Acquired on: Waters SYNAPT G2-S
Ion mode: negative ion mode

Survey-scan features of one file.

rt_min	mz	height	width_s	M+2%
14.12	245.844	3.2e2	15	-
14.12	239.903	2.8e2	7	-
14.12	174.937	2.7e2	10	-
14.17	224.905	2.4e2	14	-
14.22	234.871	3.0e2	11	-
14.24	213.887	2.9e2	8	-
14.24	235.927	2.7e2	16	-
14.24	322.845	2.7e2	19	-
14.30	488.745	3.4e2	15	-
14.30	466.767	2.5e2	13	-
14.30	316.827	2.4e2	18	-
14.32	245.843	3.7e2	12	-
14.34	271.834	2.5e2	14	-
14.39	503.703	2.4e2	28	-
14.44	315.825	6.1e2	31	-
14.49	456.809	3.5e2	40	-
14.50	260.875	3.7e2	15	-
14.57	332.838	5.0e2	13	-
14.59	272.829	4.0e2	11	-
14.64	472.776	2.9e2	20	-
14.90	322.843	3.8e2	5	-
